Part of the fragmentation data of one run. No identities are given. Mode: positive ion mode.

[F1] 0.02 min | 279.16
56.0377 4
71.0425 5
149.0234 100
244.7476 5

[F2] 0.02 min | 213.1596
55.6253 5
55.6318 6
64.1441 100
88.0762 94
92.7508 6
96.7676 16
110.1942 7
126.8081 6
213.1603 9

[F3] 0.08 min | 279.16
71.0862 7
133.8423 4
149.0234 100
219.0557 5

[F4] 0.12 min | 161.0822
54.0345 14
68.0502 31
69.0453 5
79.0295 8
92.0501 6
93.0452 75
95.0608 20
96.0448 20
105.0707 4
107.0610 4
108.0561 4
111.0555 5
119.0609 19
120.0558 81
121.0638 36
134.0714 24
136.0497 4
144.0560 4
161.0824 100

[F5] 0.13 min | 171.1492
72.0450 55
83.0860 12
89.0714 100
171.1488 75

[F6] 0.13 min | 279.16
57.0705 6
149.0236 100
209.2504 4
219.1659 6

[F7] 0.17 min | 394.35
60.3666 6
62.2181 5
63.8849 15
63.8877 100
68.3791 5
85.2486 5
91.3707 5
92.7594 5
99.2543 5
118.3134 5
173.7226 6
182.4634 6
394.3467 48

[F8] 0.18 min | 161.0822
54.0345 11
67.0296 6
68.0053 6
68.0502 37
79.0296 9
93.0450 53
95.0609 19
96.0446 27
101.9597 5
119.0607 13
120.0558 76
121.0634 23
134.0716 11
136.0504 7
161.0823 100

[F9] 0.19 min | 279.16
57.0708 5
71.0859 7
141.1237 4
149.0235 100

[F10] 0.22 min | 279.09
57.0705 4
95.9617 4
112.9811 4
149.0234 100
150.0266 5
219.0568 7
279.0927 27

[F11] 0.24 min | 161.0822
50.9904 5
54.0345 8
68.0500 32
69.0453 5
77.9261 5
79.0295 9
92.0499 5
93.0452 67
94.0403 6
95.0607 13
96.0447 22
105.0451 6
111.0554 5
119.0602 9
120.0558 87
121.0636 20
131.8295 5
133.0656 5
134.0714 19
161.0824 100

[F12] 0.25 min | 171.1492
72.0449 73
83.0861 21
89.0714 100
171.1492 64

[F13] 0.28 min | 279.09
149.0233 100
217.9075 5
219.0570 7
271.0223 5
279.0930 25

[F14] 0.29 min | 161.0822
54.0345 7
67.0296 8
68.0501 35
69.0452 6
79.0295 9
92.0498 6
93.0451 65
95.0607 22
95.9992 4
96.0449 22
105.0451 5
105.0700 8
108.0557 5
119.0605 16
120.0559 77
121.0637 28
134.0715 24
161.0821 100

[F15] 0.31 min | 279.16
68.0169 4
96.0909 4
149.0235 100
168.7964 4

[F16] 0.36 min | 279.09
57.0709 5
65.0635 30
149.0233 100
279.0930 25

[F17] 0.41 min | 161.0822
54.0345 16
66.0346 3
67.0296 4
68.0501 34
69.0452 3
79.0297 16
80.0943 3
92.0501 14
93.0452 73
94.0404 4
94.0533 3
95.0609 25
96.0449 28
107.0604 4
119.0607 19
120.0559 81
121.0638 26
134.0711 23
161.0823 100

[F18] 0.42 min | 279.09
57.0706 6
145.8249 4
149.0234 100
150.0270 4
153.9865 4
190.0808 4
214.1428 4

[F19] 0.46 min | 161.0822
54.0346 17
66.0344 5
68.0501 37
69.0453 5
79.0296 13
80.0498 3
81.0454 3
92.0501 5
93.0451 74
94.0406 3
94.0530 6
95.0609 22
96.0447 30
107.0607 5
108.0560 5
111.0560 7
119.0606 19
120.0559 94
121.0640 32
134.0714 22
136.0509 3
161.0822 100

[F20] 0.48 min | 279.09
149.0232 100
153.1651 5
177.9384 4
279.0928 34

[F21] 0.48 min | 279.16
98.1209 4
149.0233 100
172.0284 5
226.7869 4

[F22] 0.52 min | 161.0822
52.9792 3
54.0345 15
67.0296 9
68.0502 29
69.0453 9
79.0296 10
92.0498 11
93.0452 61
94.0403 3
94.0527 3
95.0609 19
96.0446 24
107.0608 4
108.0559 4
111.0556 4
119.0607 20
120.0558 81
121.0639 26
133.1014 3
134.0715 22
136.0505 3
161.0823 100

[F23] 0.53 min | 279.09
51.0953 4
55.5539 4
60.6318 5
64.6038 48
108.3264 4
108.9447 5
110.2735 5
128.6031 5
149.0233 100
152.4133 5
279.0934 35

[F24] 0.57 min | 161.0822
54.0345 12
66.0343 3
67.0298 4
68.0501 37
69.0451 13
79.0297 6
80.0499 3
81.0452 3
85.0195 3
90.9176 3
92.0499 6
93.0452 73
95.0610 19
96.0450 23
105.0449 4
108.0560 3
111.0557 4
119.0607 17
120.0559 87
121.0633 22
133.0639 4
134.0714 20
136.0504 4
161.0823 100

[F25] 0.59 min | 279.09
60.0056 5
63.8858 35
149.0233 100
155.8700 6
219.0580 6
279.0932 32

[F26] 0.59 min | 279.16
102.8880 4
149.0233 100
150.0277 6

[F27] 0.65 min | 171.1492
72.0451 75
83.0861 28
89.0715 100
114.0015 7
171.1495 61

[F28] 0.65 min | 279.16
63.8828 94
71.0083 4
149.0236 100

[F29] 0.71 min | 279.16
149.0232 100
188.8926 5
208.2145 5
214.1535 5

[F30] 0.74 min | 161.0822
54.0345 14
66.0345 3
67.0297 5
68.0502 37
69.0452 10
79.0298 9
92.0499 13
93.0453 62
94.0404 5
95.0609 21
96.0449 29
107.0609 4
108.0559 6
110.0607 3
111.0555 11
119.0605 22
120.0559 86
121.0638 30
124.9370 3
134.0713 20
136.0510 3
161.0823 100

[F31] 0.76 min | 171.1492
72.0450 90
83.0860 12
89.0715 100
171.1491 80

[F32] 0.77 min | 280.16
71.0861 7
85.9284 6
149.0234 100
150.0271 13

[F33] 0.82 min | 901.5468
69.0705 5
83.0859 2
471.2184 3
473.1899 4
489.1907 2
490.2345 2
499.2128 25
500.2125 4
501.2344 5
516.2159 3
517.2234 27
518.2281 7
527.2076 6
529.2236 24
530.2285 4
535.2352 6
545.2182 100
546.2215 19
555.2027 8
561.2095 4
562.2172 4
563.2279 5
573.2131 28
574.2157 6
577.2452 2
605.2394 12
606.2405 2
623.2481 2

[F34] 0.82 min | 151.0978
59.0611 2
67.0297 9
68.0331 6
68.0501 10
69.0453 16
82.0657 4
83.0609 7
84.0561 5
84.0687 2
85.0766 2
93.0452 3
94.0657 2
95.0608 2
97.0764 3
107.0607 3
108.0563 2
109.0767 13
110.0716 41
110.0836 7
111.0794 100
112.0828 2
122.0715 3
123.0918 2
124.0871 14
133.0759 2
134.0713 8
135.0918 2
151.0977 98

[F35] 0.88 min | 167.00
61.0113 32
62.0192 8
62.9905 8
71.9298 8
72.9376 8
78.0139 15
79.0217 46
83.9303 5
88.9530 8
89.9402 5
90.9482 11
114.9864 8
115.9643 13
115.9841 7
116.9094 14
117.9601 4
120.0810 5
123.9918 7
124.9895 5
134.9198 71
134.9560 6
139.0001 16
141.0160 18
142.9669 55
143.9670 15
150.9510 14
152.9304 21
157.0109 100

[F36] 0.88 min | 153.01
61.0113 19
63.0071 16
65.0362 4
70.9424 16
71.9299 14
72.9377 15
79.0217 44
90.9482 10
93.0340 4
101.0137 43
109.0111 69
110.0189 7
111.0444 6
111.9686 32
114.0031 15
118.0163 12
122.9410 10
123.0084 100
124.0064 4
125.0595 5
129.9788 6
130.9665 17
134.9561 6
137.9284 4
139.0005 5
141.0161 17
148.9770 18
150.9512 8

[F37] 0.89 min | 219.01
61.0113 29
62.0190 5
63.0071 5
72.9376 1
79.0216 5
89.9403 2
90.9484 1
95.0856 2
109.1013 2
133.9593 3
134.9561 49
139.0003 2
140.9958 3
150.9510 39
152.9667 20
157.0110 67
158.0138 12
158.9536 2
159.0065 100
160.0096 2
168.9622 9
174.9518 7
178.9459 9
192.9622 56
193.9710 1
196.9568 6
200.9993 9
219.0099 11

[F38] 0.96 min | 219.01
52.0318 1
61.0113 25
63.0071 5
79.0216 3
83.8765 2
134.9562 25
139.0001 6
140.9955 2
150.9512 21
152.9666 10
152.9775 1
157.0110 66
158.0145 15
158.9533 6
159.0066 100
168.9618 4
174.9520 7
176.9716 2
178.9463 3
192.9621 50
196.9560 2
200.9995 8
219.0103 11

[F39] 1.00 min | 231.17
55.0550 4
61.0113 4
65.0380 3
83.0496 2
85.9802 8
96.0811 2
101.0598 3
114.0916 100
115.0948 4
131.1179 17
213.1596 11
214.1437 6

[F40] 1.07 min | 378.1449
65.0271 6
148.0392 5
174.0545 6
176.0706 100
177.0740 5
188.0708 2
203.0815 57
204.0848 3
205.0976 1
217.0973 17
360.1345 2
378.1447 71

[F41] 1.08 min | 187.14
55.9351 11
61.0113 3
73.9453 2
74.9532 2
79.0217 8
83.0860 1
88.0220 6
90.9481 5
105.9350 9
113.9639 2
114.0915 100
115.0949 4
118.9428 5
123.9454 3
128.9510 8
131.1179 2
135.9454 4
136.9533 3
141.9583 1
142.9503 14
146.9617 2
150.9514 3
163.9401 7
165.0067 2
181.9503 3

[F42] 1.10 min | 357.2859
61.0112 3
69.0704 1
96.0812 15
113.1076 5
114.0916 92
115.0947 2
131.1180 31
209.1647 23
226.1913 8
227.1753 100
228.1596 2
228.1791 5
244.2018 57
245.2053 1
268.8868 1
322.2474 10
339.2745 12
340.2589 31
341.2630 3
357.2858 44

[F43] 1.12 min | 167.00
61.0114 25
71.9297 4
72.9376 6
78.0138 8
79.0218 21
83.9303 3
88.9533 6
89.9402 3
90.9480 7
93.0702 3
97.0080 3
102.9480 3
107.0858 4
115.9642 3
116.9093 8
120.0806 4
121.1012 4
123.0057 6
125.1073 3
134.9198 47
139.0002 18
141.0161 16
142.9669 37
143.9670 10
149.0231 5
149.0960 3
152.9301 12
157.0109 100

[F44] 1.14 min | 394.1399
63.0952 1
88.1255 1
148.0754 1
161.0471 27
174.0553 5
175.0614 2
176.0709 11
177.0736 8
180.9408 1
187.8849 1
188.0940 8
201.0666 2
203.0812 6
215.0814 6
216.0893 32
217.0970 13
218.1000 4
219.0763 2
274.9111 1
359.1179 1
376.1298 8
377.1375 8
394.1390 100

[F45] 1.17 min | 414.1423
59.9288 2
62.0190 2
79.0219 3
127.1189 2
198.0520 9
219.0958 2
231.1125 9
253.0946 51
271.1056 3
414.1425 100

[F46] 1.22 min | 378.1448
73.9174 1
79.0221 2
92.0412 2
148.0392 3
166.9431 2
174.0556 3
176.0706 100
203.0815 52
204.0838 2
217.0965 21
342.8740 2
360.1362 2
378.1445 69

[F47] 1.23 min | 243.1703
84.9602 5
85.0653 40
96.0811 1
113.0599 30
114.0916 100
115.0949 4
131.1180 13
162.9737 1
164.9694 2
180.9842 1
208.1326 3
225.1601 1
243.1714 2

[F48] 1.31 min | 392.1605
58.0657 1
65.9793 1
148.0391 5
148.0756 5
149.0233 7
150.0265 4
161.0466 3
172.0754 2
174.0549 18
175.0586 3
176.0705 100
177.0740 15
203.0809 4
216.0897 4
217.0970 40
218.1002 9
219.1127 5
220.1159 1
231.1127 26
232.1162 7
374.1512 3
376.1303 1
392.1601 81

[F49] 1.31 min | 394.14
58.0655 2
61.0548 2
116.0289 2
161.0469 24
174.0539 11
175.0590 9
176.0706 49
177.0738 46
188.0935 3
203.0805 8
205.9900 2
216.0895 26
217.0967 24
218.1004 23
219.0753 10
219.1029 3
231.1132 13
232.1156 18
316.9007 3
333.9012 2
376.1287 6
377.1339 10
394.1365 100

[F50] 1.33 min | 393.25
71.0859 1
148.0395 1
148.0758 1
149.0231 6
150.0267 3
161.0471 2
174.0545 4
175.0582 1
176.0706 23
177.0737 8
203.0809 1
216.0893 2
217.0971 8
218.1005 4
231.1122 6
232.1160 3
376.1279 1
393.2468 100

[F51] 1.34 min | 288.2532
62.0607 14
69.0704 8
84.0813 1
85.0654 6
102.0917 100
103.0947 1
123.1169 4
128.1071 3
184.1695 4
202.1801 19
288.2531 32

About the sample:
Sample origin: Euphorbiaceae
Instrument: Q-Exactive Plus
Preparation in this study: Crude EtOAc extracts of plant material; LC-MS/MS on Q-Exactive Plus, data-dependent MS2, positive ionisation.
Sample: setting: New Caledonia; material: plant crude extract; method: Q-Exactive Plus, ddMS2, positive mode; extract: ethyl acetate
Study: New Caledonian Euphorbiaceae part2
